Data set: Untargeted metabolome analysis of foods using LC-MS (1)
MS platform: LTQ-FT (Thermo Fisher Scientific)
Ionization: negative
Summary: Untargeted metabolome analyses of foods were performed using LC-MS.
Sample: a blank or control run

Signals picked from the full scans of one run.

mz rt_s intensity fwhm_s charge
816.439 5935 2.4e3 25 -
570.199 5937 4.6e3 22 -
690.544 5937 3.7e3 24 -
552.438 5937 2.1e3 28 -
690.558 5943 3.1e3 25 -
613.831 5943 3.0e3 31 -
552.448 5943 2.1e3 28 -
613.790 5946 2.2e3 9 -
315.254 5956 5.2e3 35 -
339.236 5960 3.5e3 24 -
690.538 5963 2.4e3 14 -
613.813 5963 2.3e3 14 -
299.259 5970 1.4e4 39 -
325.184 5977 6.9e3 86 -
315.254 5977 6.4e3 20 -
723.108 5984 2.8e3 20 1
299.259 5994 1.5e4 30 -
339.200 6006 5.2e3 53 -
265.148 6009 1.4e4 71 -
444.245 6012 2.7e3 12 -
325.184 6015 1.2e4 30 -
339.236 6015 6.0e3 40 1
297.153 6018 7.4e3 128 1
339.200 6020 7.1e3 65 1
454.274 6020 5.5e3 19 1
443.224 6026 1.3e4 129 -
439.220 6026 2.8e3 38 -
1381.046 6026 2.6e3 42 -
394.598 6026 2.5e3 22 -
460.364 6026 2.1e3 24 -
475.214 6028 5.7e3 70 -
461.235 6028 5.6e3 110 1
271.228 6028 3.4e3 165 1
421.263 6028 3.4e3 118 -
552.435 6028 3.4e3 32 -
784.450 6031 1.2e4 121 1
407.284 6031 6.0e3 24 -
457.204 6031 4.1e3 84 -
413.231 6031 3.1e3 142 -
435.243 6031 2.8e3 70 -
371.226 6031 2.2e3 170 -
429.245 6034 1.6e4 126 1
454.274 6034 6.2e3 21 -
690.543 6034 5.2e3 27 -
647.529 6034 2.9e3 27 -
531.249 6034 2.4e3 43 -
285.244 6036 1.1e4 27 1
411.234 6036 8.4e3 155 -
339.236 6036 5.7e3 22 -
403.253 6036 2.8e3 145 -
655.423 6036 2.6e3 11 -
444.228 6036 2.5e3 46 -
445.221 6039 4.1e3 118 1
693.517 6039 2.8e3 32 1
454.274 6042 7.6e3 35 -
357.247 6042 5.1e3 154 1
407.284 6042 5.0e3 94 -
353.216 6042 3.8e3 162 -
521.220 6042 3.3e3 59 -
312.172 6042 3.0e3 170 -
425.214 6042 3.0e3 70 -
326.188 6042 2.7e3 68 -
255.197 6042 2.3e3 48 -
613.805 6047 5.1e3 21 -
690.528 6047 5.0e3 21 -
789.171 6047 3.4e3 49 -
552.427 6047 3.4e3 21 -
394.590 6047 2.9e3 11 -
424.946 6047 2.8e3 11 -
460.357 6047 2.2e3 21 -
467.233 6050 9.7e3 212 1
477.211 6050 2.2e3 70 -
613.796 6058 4.3e3 19 -
531.971 6058 3.4e3 54 -
424.940 6058 2.3e3 56 -
299.259 6060 4.1e4 59 -
297.244 6060 2.8e4 29 1
325.185 6063 1.3e4 54 -
787.450 6063 3.3e3 113 1
446.243 6063 2.3e3 16 -
315.254 6066 3.0e4 46 -
444.246 6066 5.7e3 67 -
690.530 6066 5.1e3 14 -
613.806 6066 5.0e3 14 -
789.175 6066 3.4e3 30 -
530.968 6069 3.8e4 51 -
594.964 6069 3.2e4 48 1
339.236 6069 7.4e3 38 -
394.595 6069 3.0e3 16 -
424.948 6069 2.9e3 16 -
297.244 6071 3.4e4 22 1
789.199 6074 2.7e3 35 -
659.530 6077 2.5e3 147 -
315.254 6079 3.3e4 14 -
690.542 6079 5.1e3 35 -
394.601 6079 3.1e3 35 -
424.954 6079 2.8e3 22 -
485.253 6079 2.4e3 86 -
460.365 6079 2.4e3 38 -
325.185 6082 1.3e4 121 -
613.817 6082 4.9e3 43 -
789.188 6082 3.6e3 49 -
552.440 6082 3.4e3 35 -
394.602 6082 2.7e3 24 -
1381.049 6082 2.3e3 35 -
1104.852 6082 2.1e3 35 -
339.236 6085 6.4e3 83 -
339.200 6085 6.3e3 70 -
552.424 6085 3.0e3 21 -
311.169 6090 2.2e4 125 -
690.551 6096 3.4e3 21 -
733.549 6096 2.8e3 196 -
389.237 6098 3.1e3 170 -
446.243 6098 2.7e3 43 -
444.228 6098 2.3e3 107 -
613.784 6101 4.9e3 27 -
705.499 6101 3.8e3 72 1
430.248 6101 2.6e3 61 -
789.149 6104 4.2e3 27 -
723.510 6104 3.8e3 40 -
552.405 6104 3.5e3 11 -
394.578 6104 2.4e3 21 -
315.254 6106 8.6e4 32 1
723.528 6106 5.2e4 29 1
253.254 6106 3.9e4 32 1
677.541 6106 1.3e4 56 1
709.530 6106 6.0e3 40 1
853.610 6106 2.4e3 19 1
552.428 6106 2.3e3 19 -
957.838 6106 2.3e3 29 1
733.458 6106 2.3e3 161 -
691.520 6109 1.0e4 35 1
631.516 6109 3.5e3 19 1
383.242 6109 3.0e3 27 -
1380.981 6109 2.9e3 24 -
673.509 6109 2.5e3 29 -
571.350 6109 2.1e3 24 -
613.792 6112 4.8e3 35 -
797.128 6112 4.2e3 16 1
552.414 6112 3.6e3 37 -
424.934 6112 2.5e3 29 -
724.512 6112 2.2e3 32 -
824.147 6114 4.4e3 16 1
313.239 6114 2.8e3 145 -
719.570 6114 2.3e3 37 -
454.275 6117 1.0e4 64 -
552.397 6117 3.2e3 16 -
446.243 6117 3.0e3 29 -
424.924 6117 2.5e3 21 -
394.573 6117 2.5e3 13 -
425.240 6122 8.6e3 73 1
690.516 6122 5.2e3 43 -
394.583 6122 3.1e3 21 -
460.346 6122 2.2e3 24 -
765.521 6122 2.2e3 162 -
520.342 6128 2.6e3 103 -
473.253 6128 2.2e3 115 -
690.540 6130 5.1e3 8 -
613.815 6130 5.0e3 16 -
552.435 6130 3.4e3 16 -
460.364 6130 2.5e3 37 -
299.259 6133 9.2e4 35 -
394.596 6133 2.7e3 24 -
424.950 6133 2.3e3 26 -
585.365 6136 5.2e3 19 1
613.804 6136 4.7e3 14 -
690.529 6136 4.7e3 19 -
789.168 6138 3.3e3 11 -
719.443 6138 3.0e3 157 -
552.426 6138 2.8e3 19 -
424.944 6138 2.6e3 29 -
394.590 6138 2.5e3 51 -
397.255 6141 1.6e4 147 -
394.586 6141 2.4e3 21 -
300.263 6144 2.2e4 24 -
457.318 6144 5.6e3 21 1
446.243 6144 3.7e3 37 -
693.536 6146 4.6e3 35 -
269.212 6146 4.5e3 40 1
613.823 6146 4.2e3 32 -
797.128 6149 1.4e4 10 1
824.147 6149 7.5e3 13 1
339.200 6149 5.1e3 142 -
807.157 6149 4.2e3 16 1
837.615 6149 3.3e3 32 -
677.486 6149 2.4e3 51 -
299.259 6151 1.9e5 18 1
399.252 6151 5.5e3 180 -
767.500 6151 4.1e3 29 1
689.504 6151 3.3e3 51 -
671.494 6151 2.9e3 35 1
613.837 6151 2.3e3 24 -
661.545 6154 3.7e4 32 1
675.525 6154 1.1e4 51 1
639.504 6154 4.0e3 51 1
657.514 6154 3.9e3 40 1
552.421 6154 3.4e3 18 -
645.551 6154 2.8e3 32 -
599.526 6154 2.3e3 18 -
707.533 6157 8.8e4 35 1
343.268 6157 6.4e3 189 1
367.247 6157 5.8e3 29 1
625.524 6157 4.5e3 35 1
621.508 6157 3.4e3 26 1
705.554 6157 2.8e3 24 1
759.638 6157 2.7e3 32 1
407.284 6159 5.9e3 59 1
941.843 6159 4.5e3 35 1
789.186 6159 3.8e3 16 -
424.953 6159 3.1e3 11 -
394.599 6159 3.1e3 13 -
1381.046 6159 2.7e3 21 -
397.255 6162 1.5e4 52 1
705.518 6162 3.6e3 27 1
325.257 6162 2.4e3 143 -
439.284 6165 3.6e3 215 1
465.254 6165 2.2e3 171 -
339.237 6168 3.7e3 55 -
583.354 6168 3.4e3 240 -
444.246 6170 8.3e3 93 -
690.528 6170 5.1e3 36 -
789.170 6170 3.4e3 70 -
733.531 6170 2.1e3 154 -
613.778 6173 4.7e3 14 -
701.559 6173 2.2e3 210 -
519.337 6176 9.4e3 240 -
765.558 6176 3.6e3 191 1
446.243 6178 3.4e3 30 -
407.266 6187 5.9e4 187 1
690.558 6187 4.2e3 22 -
446.243 6187 3.9e3 25 -
613.830 6187 3.7e3 11 -
552.449 6187 2.7e3 11 -
455.269 6190 3.8e3 192 1
613.805 6195 4.3e3 11 -
407.284 6195 3.5e3 22 -
552.427 6195 2.7e3 28 -
424.943 6195 2.4e3 11 -
794.479 6198 7.3e3 186 1
1089.803 6198 3.7e3 31 1
779.519 6198 2.4e3 69 -
453.271 6201 8.0e4 176 1
443.243 6201 6.8e4 144 1
804.508 6201 8.9e3 146 -
513.239 6201 6.0e3 189 1
1078.772 6201 5.1e3 28 1
409.263 6201 3.2e3 133 1
503.210 6201 3.2e3 139 -
633.291 6201 2.7e3 175 -
741.531 6201 2.6e3 242 -
470.262 6203 7.0e3 75 1
613.826 6203 3.7e3 22 -
574.329 6203 3.0e3 175 -
789.195 6203 2.7e3 11 -
389.255 6203 2.3e3 136 -
613.397 6215 3.1e3 25 1
690.516 6217 3.9e3 25 -
613.796 6220 3.2e3 31 -
407.284 6223 2.3e3 86 -
311.169 6229 1.0e4 23 -
565.343 6229 4.2e3 194 -
485.349 6229 2.8e3 20 1
789.176 6229 2.7e3 14 -
299.260 6234 6.8e3 68 -
613.780 6234 3.2e3 17 -
552.402 6234 2.3e3 17 -
444.246 6237 4.3e3 14 -
613.817 6237 4.0e3 14 -
600.344 6240 5.2e3 141 1
520.341 6240 2.8e3 51 -
755.529 6243 3.7e3 146 -
898.168 6248 3.7e3 17 1
701.542 6248 2.2e3 173 -
871.148 6251 2.8e3 17 1
454.275 6254 3.7e3 28 -
575.322 6260 5.9e3 240 -
704.570 6265 2.1e3 113 -
311.169 6268 1.0e4 49 -
517.262 6268 5.7e3 199 1
505.376 6268 3.4e3 210 -
613.792 6268 2.6e3 9 -
405.287 6274 3.1e3 156 1
552.440 6274 2.1e3 9 1
495.347 6277 6.9e3 210 -
454.275 6277 3.0e3 26 -
677.551 6280 1.9e4 135 1
573.325 6280 1.5e4 242 -
471.274 6280 4.8e3 212 -
444.246 6280 2.6e3 35 -
408.269 6280 2.3e3 38 -
499.365 6283 2.7e3 20 -
613.834 6289 3.1e3 17 -
881.177 6289 2.6e3 14 1
519.259 6289 2.2e3 162 -
871.148 6292 6.9e3 14 1
898.168 6292 6.0e3 14 1
447.298 6292 5.3e3 86 -
597.315 6292 4.2e3 248 -
405.287 6292 3.3e3 12 -
441.264 6294 3.7e3 122 1
805.511 6294 3.5e3 77 1
710.545 6294 2.3e3 175 -
1088.800 6297 4.3e3 46 -
704.626 6307 2.6e3 12 -
336.858 6309 1.2e6 12 1
628.719 6309 9.8e5 12 1
482.789 6309 7.7e5 12 1
774.649 6309 3.6e5 12 1
626.724 6309 2.3e5 12 1
480.794 6309 1.2e5 12 1
334.863 6309 1.1e5 12 1
772.655 6309 1.0e5 12 1
920.581 6309 9.9e4 12 1
554.719 6309 7.4e4 12 1
190.929 6309 5.6e4 11 1
1066.513 6309 4.6e4 12 1
846.581 6309 4.5e4 12 1
978.479 6309 3.6e4 12 1
918.586 6309 3.5e4 12 1
408.789 6309 3.3e4 12 1
1212.444 6309 2.9e4 12 1
483.789 6309 2.6e4 12 -
364.799 6309 2.5e4 12 -
625.642 6309 2.5e4 12 1
1124.410 6309 2.4e4 10 1
771.572 6309 2.2e4 10 1
992.512 6309 2.2e4 12 1
1064.518 6309 2.1e4 12 1
844.586 6309 2.0e4 12 1
632.715 6309 1.8e4 12 -
1103.375 6309 1.6e4 12 1
976.483 6309 1.6e4 12 1
1210.449 6309 1.3e4 12 1
843.503 6309 1.3e4 14 1
778.645 6309 1.3e4 12 1
690.540 6309 1.2e4 22 -
1031.445 6309 1.1e4 12 1
885.513 6309 1.1e4 12 -
613.816 6309 1.1e4 10 -
957.443 6309 1.1e4 12 1
625.727 6309 1.0e4 12 -
699.644 6309 1.0e4 10 -
1122.414 6309 9.7e3 12 1
750.210 6309 9.7e3 22 -
770.659 6309 9.3e3 14 1
1358.377 6309 9.3e3 12 1
517.720 6309 8.8e3 22 -
1249.308 6309 8.6e3 12 1
609.647 6309 8.3e3 10 -
918.511 6309 8.3e3 12 1
789.185 6309 8.2e3 25 -
561.199 6309 8.2e3 22 -
813.583 6309 8.1e3 12 -
697.571 6309 8.1e3 17 -
1270.344 6309 8.0e3 10 -
832.547 6309 8.0e3 12 1
552.437 6309 7.9e3 20 -
1101.380 6309 7.6e3 8 1
989.434 6309 7.3e3 14 1
1064.442 6309 7.3e3 12 1
1135.366 6309 7.3e3 12 1
917.503 6309 7.3e3 10 -
748.649 6309 7.1e3 19 -
747.095 6309 7.0e3 25 -
623.647 6309 6.8e3 12 1
292.869 6309 6.6e3 14 -
1177.377 6309 6.3e3 10 -
146.938 6309 6.3e3 12 -
481.137 6309 6.2e3 19 -
586.709 6309 6.1e3 14 -
769.577 6309 6.0e3 12 1
673.226 6309 6.0e3 25 -
340.855 6309 5.9e3 12 -
1122.374 6309 5.9e3 22 -
1138.443 6309 5.8e3 12 1
394.601 6309 5.8e3 14 -
681.577 6309 5.7e3 8 -
739.583 6309 5.7e3 10 -
1125.886 6309 5.7e3 17 -
424.955 6309 5.6e3 18 -
924.577 6309 5.6e3 14 -
553.713 6309 5.6e3 12 -
1381.042 6309 5.3e3 28 -
518.840 6309 5.2e3 19 -
479.797 6309 5.1e3 17 -
352.854 6309 5.1e3 36 -
308.809 6309 5.0e3 19 -
362.804 6309 4.9e3 10 -
916.591 6309 4.9e3 8 1
1247.312 6309 4.6e3 12 -
883.518 6309 4.6e3 10 -
841.508 6309 4.6e3 11 -
738.575 6309 4.6e3 12 -
1356.383 6309 4.5e3 12 1
406.793 6309 4.4e3 14 -
955.449 6309 4.2e3 11 -
1050.408 6309 4.2e3 8 -
674.488 6309 4.2e3 22 -
407.781 6309 4.2e3 12 -
1175.380 6309 4.0e3 12 -
